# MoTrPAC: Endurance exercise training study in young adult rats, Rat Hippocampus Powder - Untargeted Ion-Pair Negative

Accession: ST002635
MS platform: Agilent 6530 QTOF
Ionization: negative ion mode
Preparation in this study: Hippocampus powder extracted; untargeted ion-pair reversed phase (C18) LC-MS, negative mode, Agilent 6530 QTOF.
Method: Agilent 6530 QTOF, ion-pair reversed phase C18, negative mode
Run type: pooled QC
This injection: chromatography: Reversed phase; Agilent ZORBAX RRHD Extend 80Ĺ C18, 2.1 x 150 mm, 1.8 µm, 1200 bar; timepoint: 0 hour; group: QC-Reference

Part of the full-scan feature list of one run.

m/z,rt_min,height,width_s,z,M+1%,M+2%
714.246,2.38,1.3e3,7,-,-,-
555.235,2.38,1.2e3,8,-,-,-
685.273,2.38,1.2e3,5,-,-,-
652.150,2.38,1.2e3,8,-,-,-
523.059,2.38,1.2e3,10,-,-,-
588.211,2.38,1.2e3,6,-,-,-
676.137,2.38,1.2e3,9,-,-,-
778.203,2.38,1.0e3,7,-,-,-
620.126,2.38,1.0e3,12,-,-,-
847.284,2.38,9.3e2,8,-,-,-
784.287,2.38,8.2e2,7,-,-,-
539.128,2.38,8.1e2,6,-,-,-
918.356,2.38,8.0e2,4,-,-,-
676.233,2.39,2.6e3,10,-,-,-
448.194,2.39,2.5e3,6,-,-,-
576.160,2.39,2.5e3,7,-,-,-
524.265,2.39,2.4e3,8,-,-,-
683.274,2.39,2.3e3,8,-,-,-
595.339,2.39,2.3e3,7,-,-,-
561.170,2.39,2.2e3,9,-,-,-
618.221,2.39,2.0e3,10,-,-,-
478.143,2.39,2.0e3,12,-,-,-
643.173,2.39,2.0e3,10,-,-,-
682.254,2.39,1.9e3,9,-,-,-
677.342,2.39,1.9e3,7,-,-,-
617.112,2.39,1.9e3,13,-,-,-
765.279,2.39,1.8e3,8,-,-,-
570.142,2.39,1.8e3,9,-,-,-
702.294,2.39,1.7e3,7,-,-,-
770.188,2.39,1.6e3,10,-,-,-
465.145,2.39,1.6e3,9,-,-,-
781.119,2.39,1.6e3,25,-,-,-
824.400,2.39,1.6e3,5,-,-,-
594.130,2.39,1.5e3,10,-,-,-
599.141,2.39,1.5e3,16,-,-,-
818.382,2.39,1.5e3,5,-,-,-
430.079,2.39,1.5e3,9,-,-,-
402.160,2.39,1.5e3,11,-,-,-
836.349,2.39,1.4e3,5,-,-,-
606.175,2.39,1.4e3,13,-,-,-
517.138,2.39,1.3e3,21,-,-,-
688.185,2.39,1.3e3,12,-,-,-
554.058,2.39,1.3e3,18,-,-,-
696.203,2.39,1.2e3,13,-,-,-
532.197,2.39,1.2e3,7,-,-,-
763.147,2.39,1.1e3,18,-,-,-
218.111,2.39,1.1e3,15,-,-,-
764.255,2.39,1.1e3,6,-,-,-
759.348,2.39,9.9e2,4,-,-,-
752.222,2.39,9.9e2,6,-,-,-
782.231,2.39,9.8e2,11,-,-,-
916.227,2.39,8.6e2,9,-,-,-
775.216,2.39,8.3e2,4,-,-,-
702.222,2.39,7.8e2,5,-,-,-
1005.270,2.39,7.0e2,5,-,-,-
625.203,2.41,2.5e3,10,-,-,-
631.220,2.41,2.0e3,9,-,-,-
547.148,2.41,1.8e3,10,-,-,-
616.081,2.41,1.4e3,7,-,-,-
377.122,2.41,1.4e3,9,-,-,-
567.189,2.41,1.2e3,7,-,-,-
487.089,2.41,1.2e3,6,-,-,-
649.193,2.41,1.2e3,8,-,-,-
625.131,2.41,1.1e3,20,-,-,-
574.098,2.41,1.1e3,10,-,-,-
759.257,2.41,9.0e2,8,-,-,-
615.006,2.41,8.5e2,16,-,-,-
132.924,2.43,1.8e3,11,-,-,-
117.929,2.43,1.6e3,18,-,-,-
576.105,2.43,1.5e3,15,1,56,-
453.196,2.43,1.5e3,5,-,-,-
858.214,2.43,1.4e3,10,-,-,-
539.018,2.43,1.3e3,8,-,-,-
700.227,2.43,1.3e3,9,-,-,-
783.105,2.43,1.2e3,7,-,-,-
807.178,2.43,9.5e2,9,-,-,-
548.037,2.43,9.4e2,23,-,-,-
792.060,2.43,9.1e2,12,-,-,-
687.165,2.44,1.9e3,18,-,-,-
572.101,2.44,1.7e3,9,-,-,-
130.088,2.44,1.5e3,14,-,-,-
512.079,2.44,1.4e3,11,-,-,-
787.131,2.44,1.3e3,5,-,-,-
774.101,2.44,1.3e3,10,-,-,-
505.088,2.44,1.0e3,9,-,-,-
983.010,2.44,1.0e3,7,-,-,-
641.126,2.44,9.5e2,7,-,-,-
536.056,2.44,9.2e2,10,-,-,-
625.037,2.44,8.5e2,15,-,-,-
793.067,2.44,8.5e2,4,-,-,-
401.051,2.44,8.4e2,8,-,-,-
554.128,2.46,2.2e3,12,-,-,-
634.062,2.46,1.8e3,28,-,-,-
616.091,2.46,1.3e3,7,-,-,-
630.038,2.46,1.2e3,8,-,-,-
441.006,2.46,9.9e2,13,-,-,-
712.047,2.46,9.3e2,7,-,-,-
540.104,2.46,9.2e2,14,-,-,-
693.184,2.46,8.2e2,16,-,-,-
546.041,2.48,2.0e3,24,-,-,-
610.072,2.48,1.7e3,25,-,-,-
588.029,2.48,1.4e3,5,-,-,-
698.095,2.48,1.2e3,15,-,-,-
446.065,2.48,1.1e3,8,-,-,-
206.010,2.48,1.1e3,5,-,-,-
653.081,2.48,9.7e2,15,-,-,-
141.017,2.49,1.9e3,61,-,-,-
710.045,2.49,1.6e3,14,-,-,-
505.034,2.49,1.3e3,11,-,-,-
707.128,2.49,1.1e3,16,-,-,-
359.003,2.49,1.1e3,13,-,-,-
704.028,2.49,1.0e3,9,-,-,-
549.050,2.49,9.6e2,4,-,-,-
730.018,2.49,8.8e2,6,-,-,-
625.939,2.49,8.2e2,8,-,-,-
753.050,2.49,7.9e2,8,-,-,-
682.975,2.49,7.7e2,9,-,-,-
692.068,2.51,1.3e3,9,-,-,-
763.980,2.51,1.0e3,7,-,-,-
670.033,2.51,9.1e2,14,-,-,-
143.991,2.51,7.4e2,8,-,-,-
423.033,2.53,1.3e3,10,-,-,-
598.958,2.53,1.1e3,18,-,-,-
582.008,2.53,1.1e3,21,-,-,-
627.015,2.53,9.9e2,11,-,-,-
570.052,2.53,9.1e2,7,-,-,-
554.054,2.53,8.8e2,6,-,-,-
628.044,2.54,2.1e3,29,-,-,-
658.946,2.54,1.3e3,10,-,-,-
796.958,2.54,1.0e3,13,-,-,-
814.934,2.54,8.9e2,11,-,-,-
494.072,2.54,8.4e2,6,-,-,-
720.978,2.56,1.5e3,11,-,-,-
703.007,2.56,1.4e3,10,-,-,-
576.945,2.56,1.4e3,11,-,-,-
498.982,2.56,1.2e3,18,-,-,-
696.991,2.56,1.0e3,8,-,-,-
756.945,2.56,9.1e2,9,-,-,-
714.886,2.56,8.4e2,9,-,-,-
752.032,2.56,8.1e2,7,-,-,-
734.925,2.58,1.3e3,12,-,-,-
299.006,2.58,1.2e3,15,-,-,-
680.962,2.58,1.2e3,14,-,-,-
616.920,2.58,1.1e3,9,-,-,-
644.992,2.58,1.1e3,8,-,-,-
710.882,2.58,1.0e3,8,-,-,-
772.912,2.58,9.9e2,10,-,-,-
634.952,2.58,9.6e2,13,-,-,-
675.952,2.58,7.5e2,13,-,-,-
693.921,2.58,7.1e2,12,-,-,-
600.965,2.58,6.9e2,7,-,-,-
638.972,2.59,1.8e3,19,-,-,-
720.969,2.59,1.8e3,8,-,-,-
656.950,2.59,1.6e3,15,-,-,-
714.957,2.59,1.4e3,12,1,47,-
1039.933,2.59,1.3e3,10,-,-,-
632.959,2.59,9.9e2,15,-,-,-
652.932,2.59,9.2e2,6,-,-,-
505.001,2.59,8.3e2,10,-,-,-
736.850,2.59,7.9e2,8,-,-,-
838.930,2.59,7.1e2,7,-,-,-
726.994,2.59,7.0e2,7,-,-,-
558.968,2.61,2.1e3,10,-,-,-
621.000,2.61,1.8e3,15,-,-,-
640.972,2.61,1.6e3,13,-,-,-
562.986,2.61,1.4e3,16,-,-,-
545.012,2.61,1.4e3,14,-,-,-
550.888,2.61,1.1e3,13,-,-,-
132.924,2.61,9.9e2,11,-,-,-
511.951,2.61,8.1e2,15,-,-,-
159.940,2.61,7.8e2,19,-,-,-
796.890,2.61,7.6e2,11,-,-,-
678.949,2.61,7.2e2,14,-,-,-
392.965,2.61,6.8e2,15,-,-,-
614.923,2.63,1.3e3,10,-,-,-
374.992,2.63,1.2e3,12,-,-,-
516.953,2.63,1.2e3,12,-,-,-
592.939,2.63,1.1e3,13,-,-,-
580.986,2.63,1.0e3,12,-,-,-
762.962,2.63,7.2e2,10,-,-,-
896.937,2.63,7.1e2,8,-,-,-
660.927,2.63,7.0e2,15,-,-,-
890.919,2.63,6.9e2,9,-,-,-
556.971,2.64,2.6e3,19,-,-,-
463.012,2.64,2.2e3,21,-,-,-
538.998,2.64,2.0e3,9,-,-,-
474.968,2.64,1.6e3,19,-,-,-
480.985,2.64,1.5e3,15,-,-,-
632.893,2.64,9.2e2,10,-,-,-
596.955,2.64,8.1e2,10,-,-,-
234.976,2.64,8.0e2,18,-,-,-
518.954,2.64,7.6e2,8,-,-,-
534.926,2.64,7.6e2,10,-,-,-
587.006,2.64,7.3e2,12,-,-,-
614.986,2.66,1.2e3,5,-,-,-
514.956,2.66,7.9e2,17,-,-,-
532.925,2.68,1.0e3,18,-,-,-
564.982,2.68,9.8e2,7,-,-,-
580.929,2.78,7.2e2,13,-,-,-
638.965,2.79,7.6e2,9,-,-,-
